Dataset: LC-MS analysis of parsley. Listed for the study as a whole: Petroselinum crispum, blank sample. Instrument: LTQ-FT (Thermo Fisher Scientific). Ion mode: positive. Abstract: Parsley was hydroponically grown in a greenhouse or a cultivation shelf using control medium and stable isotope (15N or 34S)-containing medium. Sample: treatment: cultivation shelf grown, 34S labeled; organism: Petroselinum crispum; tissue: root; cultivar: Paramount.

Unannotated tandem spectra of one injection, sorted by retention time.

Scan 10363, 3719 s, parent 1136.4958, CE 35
"M/Z","intensity"
"568.325","100"
"1006.267","12"
"988.768","11"
"826.178","9"
"522.195","8"
"956.496","8"
"550.525","8"
"1007.551","6"
"1117.626","6"
"475.545","6"
"827.668","6"
"347.357","6"
"930.623","5"
"1099.498","5"
"1118.458","5"
"504.573","4"
"1061.446","3"
"569.382","3"
"955.862","3"
"697.236","3"

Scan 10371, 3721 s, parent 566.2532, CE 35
"M/Z","intensity"
"548.334","100"
"419.334","26"
"401.277","24"
"404.378","19"
"473.403","15"
"316.247","8"
"273.230","8"
"275.153","8"
"179.032","7"
"241.130","5"
"274.204","5"
"437.158","4"
"520.379","4"
"504.264","4"
"491.374","4"
"233.147","4"
"530.466","4"
"215.153","3"

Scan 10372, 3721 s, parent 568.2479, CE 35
"M/Z","intensity"
"551.274","100"
"552.359","26"
"422.275","21"
"404.284","20"
"407.299","15"
"476.329","11"
"276.219","9"
"181.017","8"
"421.230","7"
"278.193","7"
"275.115","7"
"319.282","7"
"403.256","7"
"423.357","6"
"277.199","6"
"406.294","6"
"405.306","5"
"274.178","5"
"440.147","4"
"235.096","4"
"533.254","4"
"507.454","4"
"318.253","3"
"320.320","3"
"477.418","3"

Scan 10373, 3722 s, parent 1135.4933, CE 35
"M/Z","intensity"
"1006.549","100"
"826.500","82"
"712.415","42"
"566.418","25"
"887.493","21"

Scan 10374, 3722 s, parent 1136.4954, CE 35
"M/Z","intensity"
"568.386","100"
"844.783","24"
"1117.686","23"
"1118.762","22"
"866.746","21"
"550.426","18"
"1007.578","15"
"826.863","14"
"809.515","14"
"1006.816","12"
"926.547","11"
"438.880","11"
"570.316","11"
"476.243","11"
"522.307","9"
"437.325","8"
"1092.009","6"
"1061.884","6"
"989.362","6"
"845.408","5"
"504.430","5"
"827.541","4"

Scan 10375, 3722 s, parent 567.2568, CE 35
"M/Z","intensity"
"548.350","100"
"401.248","23"
"549.407","23"
"419.286","21"
"404.207","17"
"473.346","12"
"316.341","10"
"273.137","10"
"275.271","9"
"179.109","9"
"274.158","8"
"402.317","8"
"437.282","6"
"420.416","6"
"233.071","5"
"241.190","4"
"405.254","4"
"520.148","4"
"504.291","4"
"161.897","3"

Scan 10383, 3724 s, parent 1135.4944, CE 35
"M/Z","intensity"
"1006.447","100"
"826.735","60"
"864.288","43"
"987.700","33"
"789.800","19"
"360.718","18"
"414.382","18"

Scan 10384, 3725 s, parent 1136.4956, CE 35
"M/Z","intensity"
"568.206","100"
"550.308","13"
"403.358","9"
"826.721","8"
"421.828","6"
"1055.875","4"
"1006.840","4"
"895.980","4"
"1092.074","3"

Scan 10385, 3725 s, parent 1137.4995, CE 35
"M/Z","intensity"
"1007.312","100"
"569.213","56"
"1007.983","33"
"567.970","27"
"989.733","25"
"810.531","24"
"448.388","17"
"940.603","17"
"1120.582","16"
"826.519","14"
"488.410","12"
"1029.665","9"
"842.584","8"
"389.330","7"
"1101.818","6"
"696.664","6"
"403.420","4"
"504.419","4"
"735.457","4"
"551.238","3"
"1118.493","3"

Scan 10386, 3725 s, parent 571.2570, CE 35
"M/Z","intensity"
"552.281","100"
"553.447","28"
"423.300","17"
"405.306","13"
"408.409","12"
"477.318","10"
"422.347","9"
"277.179","9"
"275.106","8"
"406.377","8"
"180.970","7"
"404.344","6"
"278.255","6"
"318.198","5"
"421.281","5"
"403.189","5"
"276.184","5"
"320.353","4"
"550.429","4"
"424.496","4"
"524.255","4"
"279.270","4"
"163.987","3"
"441.231","3"
"409.352","3"
"508.423","3"

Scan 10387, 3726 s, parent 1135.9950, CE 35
"M/Z","intensity"
"568.269","100"
"1091.623","40"
"389.356","38"
"1006.081","37"
"1030.722","34"
"1117.203","31"
"1071.954","27"
"699.016","24"
"903.703","20"
"569.171","14"
"785.429","12"

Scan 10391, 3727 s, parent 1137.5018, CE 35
"M/Z","intensity"
"568.238","100"
"1007.637","51"
"569.387","48"
"827.861","32"
"1118.726","21"
"550.363","20"
"476.652","16"
"842.569","15"
"809.690","15"
"989.849","14"
"551.226","13"
"796.733","13"
"404.051","11"
"826.304","11"
"1100.323","10"
"605.272","8"
"920.328","7"
"732.391","6"
"1119.658","5"
"761.985","3"
"863.540","3"

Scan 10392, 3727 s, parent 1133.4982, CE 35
"M/Z","intensity"
"1021.459","100"
"824.647","64"
"1114.276","37"
"566.223","20"

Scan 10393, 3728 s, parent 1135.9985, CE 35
"M/Z","intensity"
"568.281","100"
"1118.118","40"
"826.473","31"
"1006.860","16"
"1091.634","16"
"465.406","8"
"697.302","8"
"1099.743","7"
"778.190","6"
"988.219","5"
"550.303","5"
"924.805","4"

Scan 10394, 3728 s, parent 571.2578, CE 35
"M/Z","intensity"
"552.281","100"
"553.329","44"
"423.350","22"
"477.405","17"
"405.314","13"
"181.027","11"
"422.398","11"
"277.143","8"
"275.139","8"
"408.358","7"
"404.218","7"
"421.307","7"
"278.142","7"
"406.297","6"
"276.154","6"
"320.376","5"
"279.259","5"
"319.270","5"
"403.340","5"
"478.444","4"
"409.389","4"
"182.119","4"
"235.076","4"
"295.313","4"
"424.383","4"
"274.167","3"
"550.378","3"
"508.470","3"

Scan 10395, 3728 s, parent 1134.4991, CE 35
"M/Z","intensity"
"954.022","100"
"1033.624","48"
"986.811","45"
"566.511","44"
"1089.931","35"
"825.203","33"

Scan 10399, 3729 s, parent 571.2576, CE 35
"M/Z","intensity"
"552.363","100"
"553.347","42"
"423.305","20"
"405.273","17"
"422.374","12"
"408.240","12"
"477.289","12"
"277.178","12"
"404.339","11"
"406.323","9"
"275.115","9"
"276.111","9"
"407.239","8"
"181.051","8"
"318.381","6"
"320.380","6"
"424.234","6"
"524.327","6"
"551.640","6"
"278.317","5"
"508.368","5"
"550.363","4"
"495.350","4"
"534.401","4"
"279.209","4"
"476.340","4"
"478.361","4"
"409.185","4"

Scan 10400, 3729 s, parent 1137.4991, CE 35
"M/Z","intensity"
"569.297","100"
"568.186","93"
"1118.384","37"
"550.211","36"
"989.786","19"
"651.510","15"
"1005.176","15"
"1007.728","14"
"551.398","11"
"959.108","10"
"1007.116","10"
"1056.523","9"
"809.603","8"
"842.891","8"
"982.315","8"
"826.504","7"
"421.407","7"
"824.651","7"
"964.786","6"
"1004.072","6"
"336.127","6"
"379.202","6"
"476.709","5"
"896.649","5"
"827.620","5"
"422.330","4"
"403.384","4"
"980.572","4"

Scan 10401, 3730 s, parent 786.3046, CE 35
"M/Z","intensity"
"657.281","100"
"379.222","27"
"527.293","19"
"508.217","17"
"490.262","17"
"768.458","15"
"639.394","7"
"274.110","7"
"582.279","6"
"279.263","6"
"711.463","5"
"361.153","4"
"513.450","4"
"423.372","3"

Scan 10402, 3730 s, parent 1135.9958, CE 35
"M/Z","intensity"
"475.464","100"
"988.780","85"
"826.601","80"
"1091.295","53"
"568.220","52"
"492.475","38"
"774.227","26"
"1006.614","16"

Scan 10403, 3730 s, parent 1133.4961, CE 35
"M/Z","intensity"
"701.276","100"
"970.215","88"
"1070.711","60"
"1115.627","59"
"931.509","50"
"980.820","45"
"1114.765","21"
"1098.561","18"

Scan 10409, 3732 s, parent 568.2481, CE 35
"M/Z","intensity"
"550.264","100"
"421.385","26"
"403.238","26"
"406.230","19"
"475.385","14"
"318.245","11"
"277.203","10"
"275.108","10"
"181.053","9"
"493.259","6"
"274.044","5"
"506.332","5"
"235.062","5"
"532.399","5"
"522.357","4"
"216.949","4"
"163.920","3"
"439.183","3"
"241.240","3"

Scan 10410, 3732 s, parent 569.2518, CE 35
"M/Z","intensity"
"550.336","100"
"551.399","42"
"421.269","32"
"403.292","25"
"406.255","20"
"475.410","17"
"275.139","15"
"422.308","13"
"181.062","12"
"318.210","11"
"404.349","10"
"277.287","9"
"274.123","7"
"235.114","7"
"407.338","6"
"476.310","6"
"319.213","6"
"506.389","5"
"241.191","4"
"532.396","4"
"217.106","4"
"276.222","4"
"164.014","4"
"439.135","4"
"533.354","3"
"522.333","3"

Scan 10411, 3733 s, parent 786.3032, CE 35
"M/Z","intensity"
"657.378","100"
"379.156","28"
"508.235","21"
"490.206","20"
"527.316","20"
"768.330","18"
"656.740","14"
"582.342","7"
"274.139","7"
"639.428","6"
"279.232","5"
"711.460","5"
"361.261","4"
"513.216","3"
"640.385","3"

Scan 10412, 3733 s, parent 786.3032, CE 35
"M/Z","intensity"
"657.357","100"
"379.199","35"
"658.379","33"
"508.265","28"
"490.290","23"
"527.327","20"
"768.406","16"
"274.137","9"
"769.429","8"
"639.382","8"
"380.187","6"
"279.194","6"
"528.384","6"
"582.281","5"
"509.354","5"
"711.343","5"
"513.326","5"
"491.348","5"
"361.145","4"
"640.443","4"
"423.321","3"

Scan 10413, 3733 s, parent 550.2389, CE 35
"M/Z","intensity"
"406.311","100"
"403.223","84"
"532.319","52"
"475.261","48"
"504.352","40"
"447.309","32"
"421.354","30"
"506.461","30"
"493.452","24"
"522.396","19"
"388.202","17"
"277.155","16"
"404.286","11"
"418.376","11"
"370.381","11"
"282.107","10"
"375.349","7"
"318.213","7"
"320.349","7"
"488.376","6"
"296.218","5"
"505.385","5"
"360.320","5"
"429.295","5"
"344.392","5"
"316.292","4"
"302.223","4"
"352.401","4"

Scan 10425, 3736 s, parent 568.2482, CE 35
"M/Z","intensity"
"550.257","100"
"421.207","26"
"403.335","25"
"406.251","22"
"475.317","20"
"318.224","14"
"275.132","11"
"181.065","9"
"277.215","9"
"274.127","9"
"235.147","7"
"506.419","6"
"241.108","5"
"522.204","5"
"439.159","5"
"164.045","4"
"532.308","4"
"493.367","3"
"216.954","3"
"504.434","3"
"388.371","3"

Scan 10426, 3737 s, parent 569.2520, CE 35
"M/Z","intensity"
"550.294","100"
"551.302","30"
"421.265","27"
"403.280","24"
"406.286","17"
"475.324","14"
"275.171","12"
"277.178","11"
"181.073","10"
"318.201","9"
"404.281","8"
"422.325","8"
"274.169","7"
"235.159","6"
"476.349","5"
"163.918","4"
"217.102","4"
"532.278","4"
"407.333","4"
"506.371","4"
"241.084","3"
"319.248","3"

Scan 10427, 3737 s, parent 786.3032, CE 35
"M/Z","intensity"
"657.304","100"
"379.146","26"
"508.314","17"
"490.317","16"
"527.320","15"
"768.456","13"
"639.443","7"
"274.158","6"
"582.258","5"
"711.371","4"
"361.178","4"
"279.175","4"
"423.359","4"
"513.424","3"

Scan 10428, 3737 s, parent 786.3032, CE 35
"M/Z","intensity"
"657.357","100"
"379.202","28"
"508.288","23"
"490.283","18"
"768.432","17"
"527.322","15"
"658.422","12"
"274.129","7"
"279.201","6"
"582.333","5"
"711.340","5"
"639.398","5"
"769.531","5"
"361.210","4"
"509.385","3"
"513.422","3"
"640.369","3"

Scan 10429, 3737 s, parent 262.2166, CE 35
"M/Z","intensity"
"83.895","100"
"206.226","68"
"234.208","51"
"233.190","20"
"136.018","19"
"95.927","16"
"150.099","15"
"244.187","13"
"218.200","12"
"220.189","11"
"124.101","10"
"95.011","8"
"122.091","7"
"138.031","6"
"164.093","6"
"109.073","6"
"110.004","4"
"163.206","4"
"135.032","3"
"81.003","3"
"93.070","3"

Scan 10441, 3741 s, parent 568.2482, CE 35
"M/Z","intensity"
"550.275","100"
"403.220","25"
"421.299","24"
"406.332","17"
"475.409","15"
"318.163","11"
"275.188","9"
"277.183","9"
"181.074","9"
"274.135","9"
"235.085","6"
"506.399","4"
"163.981","4"
"522.407","4"
"241.205","4"
"439.132","4"
"217.103","4"
"320.358","4"
"532.364","3"
"388.348","3"

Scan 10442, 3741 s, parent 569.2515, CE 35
"M/Z","intensity"
"550.271","100"
"421.250","32"
"551.294","29"
"403.245","25"
"406.221","19"
"475.356","16"
"318.219","12"
"275.252","10"
"277.124","10"
"180.983","10"
"422.349","7"
"404.262","7"
"274.156","6"
"235.057","6"
"241.126","5"
"439.233","5"
"476.474","5"
"163.921","4"
"532.224","4"
"216.998","4"
"522.281","4"
"407.433","4"
"506.390","3"
"493.339","3"

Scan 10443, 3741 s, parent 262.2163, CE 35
"M/Z","intensity"
"83.933","100"
"206.217","62"
"234.196","45"
"233.129","18"
"244.223","17"
"135.987","17"
"150.046","15"
"124.064","14"
"96.054","11"
"218.146","10"
"164.183","9"
"220.279","8"
"122.028","8"
"138.089","7"
"108.976","5"
"95.002","5"
"178.171","4"
"83.082","3"
"109.945","3"
"163.203","3"
"94.103","3"
"123.119","3"

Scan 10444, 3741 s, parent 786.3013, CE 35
"M/Z","intensity"
"657.366","100"
"379.212","31"
"508.280","25"
"490.238","20"
"658.370","20"
"768.416","18"
"527.335","16"
"274.119","8"
"769.402","7"
"639.369","7"
"279.256","6"
"509.336","5"
"491.333","5"
"361.251","5"
"582.298","5"
"711.329","4"
"513.349","4"
"640.432","4"
"528.485","3"
"380.282","3"

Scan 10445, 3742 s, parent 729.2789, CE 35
"M/Z","intensity"
"600.428","100"
"451.185","99"
"322.121","77"
"279.219","65"
"433.322","31"
"711.405","30"
"217.080","18"
"599.566","13"
"234.969","11"
"276.157","10"
"582.346","9"
"366.307","8"
"710.449","8"
"304.103","8"
"389.315","6"
"305.191","5"
"650.315","5"
"218.012","5"
"259.230","5"
"346.314","4"
"364.173","4"
"651.439","3"

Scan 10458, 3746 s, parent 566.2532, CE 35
"M/Z","intensity"
"548.316","100"
"419.266","31"
"401.256","27"
"404.273","17"
"473.279","17"
"491.318","14"
"316.215","11"
"275.274","11"
"273.186","9"
"179.079","8"
"437.171","7"
"274.123","7"
"386.298","7"
"504.480","6"
"530.448","5"
"233.015","4"
"215.019","4"
"520.331","4"
"272.247","4"
"241.293","4"
"162.069","3"

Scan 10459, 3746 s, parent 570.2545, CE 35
"M/Z","intensity"
"552.344","100"
"423.283","21"
"551.339","21"
"405.241","15"
"404.278","13"
"407.351","12"
"408.335","11"
"277.276","10"
"477.424","9"
"422.241","9"
"181.117","8"
"320.345","8"
"403.309","7"
"406.282","7"
"275.229","7"
"276.188","7"
"441.163","7"
"318.391","5"
"476.344","5"
"534.378","5"
"508.403","4"
"274.033","4"
"319.272","4"
"550.521","4"
"421.348","4"
"163.935","3"
"440.259","3"
"495.456","3"

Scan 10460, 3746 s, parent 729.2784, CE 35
"M/Z","intensity"
"600.217","100"
"451.157","88"
"322.133","59"
"279.195","58"
"433.205","40"
"711.305","39"
"217.160","16"
"276.104","11"
"235.145","7"
"366.292","7"
"582.346","7"
"305.147","6"
"389.365","5"
"304.171","5"
"685.256","5"
"259.085","4"
"218.113","3"
"346.137","3"

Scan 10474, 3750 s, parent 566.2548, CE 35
"M/Z","intensity"
"548.318","100"
"419.250","34"
"491.351","25"
"401.301","23"
"404.293","18"
"473.411","15"
"437.267","13"
"275.239","9"
"316.342","8"
"273.170","7"
"178.962","6"
"386.288","6"
"274.187","6"
"271.070","6"
"233.114","5"
"549.407","5"
"504.310","5"
"241.127","5"
"520.315","4"
"272.103","4"
"502.329","4"
"530.416","3"

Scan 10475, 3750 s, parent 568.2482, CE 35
"M/Z","intensity"
"552.409","100"
"551.483","21"
"423.390","20"
"422.438","13"
"405.297","12"
"404.287","10"
"441.358","10"
"408.366","10"
"421.459","9"
"477.396","9"
"407.409","8"
"275.254","7"
"276.186","7"
"277.208","6"
"318.358","6"
"181.145","6"
"403.409","6"
"550.557","6"
"495.344","5"
"475.347","5"
"297.143","5"
"320.220","5"
"534.445","4"
"164.000","4"
"182.109","4"
"406.326","4"
"476.431","3"
"524.444","3"

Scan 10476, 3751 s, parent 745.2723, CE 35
"M/Z","intensity"
"616.204","100"
"598.373","13"
"727.364","7"
"493.366","6"
"382.260","5"
"554.404","5"
"597.619","3"

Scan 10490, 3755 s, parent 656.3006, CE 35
"M/Z","intensity"
"638.435","100"
"421.255","60"
"218.072","38"
"403.253","36"
"275.221","30"
"637.795","23"
"200.057","22"
"362.279","19"
"277.127","16"
"318.269","13"
"620.419","12"
"241.287","11"
"581.498","8"
"509.459","8"
"300.159","6"
"439.187","5"
"476.413","4"
"375.366","4"
"319.388","4"
"293.299","4"
"563.414","4"
"344.333","3"
"316.167","3"

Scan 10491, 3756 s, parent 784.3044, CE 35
"M/Z","intensity"
"655.386","100"
"329.191","10"
"327.271","9"
"457.357","9"
"586.306","7"
"637.566","6"
"511.293","6"
"580.337","6"
"766.343","5"

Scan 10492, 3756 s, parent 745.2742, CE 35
"M/Z","intensity"
"616.232","100"
"598.355","10"
"727.432","6"
"493.355","4"
"382.205","4"
"554.497","4"
"726.513","4"
"597.480","3"
"259.173","3"

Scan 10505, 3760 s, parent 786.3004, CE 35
"M/Z","intensity"
"657.423","100"
"329.226","15"
"459.382","7"
"639.377","6"
"588.383","6"
"513.345","6"
"582.500","5"
"768.384","5"

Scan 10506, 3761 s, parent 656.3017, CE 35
"M/Z","intensity"
"638.399","100"
"421.267","51"
"403.311","46"
"277.214","28"
"218.117","27"
"200.125","26"
"637.692","22"
"275.227","19"
"362.282","18"
"509.411","16"
"620.054","9"
"316.228","9"
"318.201","8"
"375.442","7"
"241.179","6"
"217.030","6"
"398.312","6"
"581.421","6"
"402.302","5"
"344.325","5"
"610.404","5"
"300.307","5"
"293.039","4"
"247.107","4"
"508.717","4"
"439.225","4"
"302.234","3"
"563.714","3"

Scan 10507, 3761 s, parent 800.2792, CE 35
"M/Z","intensity"
"671.347","100"
"653.255","56"
"578.184","26"
"596.436","16"
"725.371","13"
"670.532","12"
"782.402","11"
"595.827","7"
"293.252","6"
"550.204","6"
"568.311","4"
"781.570","4"
"654.255","3"

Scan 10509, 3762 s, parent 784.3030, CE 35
"M/Z","intensity"
"655.399","100"
"457.239","8"
"327.299","8"
"329.339","8"
"586.261","8"
"637.326","7"
"580.329","6"
"511.360","6"
"766.446","4"

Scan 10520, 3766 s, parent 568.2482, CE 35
"M/Z","intensity"
"550.357","100"
"421.163","37"
"403.252","31"
"406.378","21"
"549.690","18"
"475.318","18"
"318.210","13"
"277.205","12"
"181.048","11"
"274.058","10"
"275.207","9"
"235.100","7"
"439.223","7"
"506.467","6"
"493.396","5"
"163.923","5"
"532.333","5"
"241.296","4"
"492.319","4"
"522.310","4"
"217.124","3"
"388.440","3"

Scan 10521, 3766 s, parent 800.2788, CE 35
"M/Z","intensity"
"671.352","100"
"653.403","50"
"578.273","23"
"596.332","20"
"670.509","14"
"782.390","11"
"725.484","8"
"293.238","6"
"550.282","4"
"568.252","4"
"652.439","3"
"473.336","3"
"724.874","3"
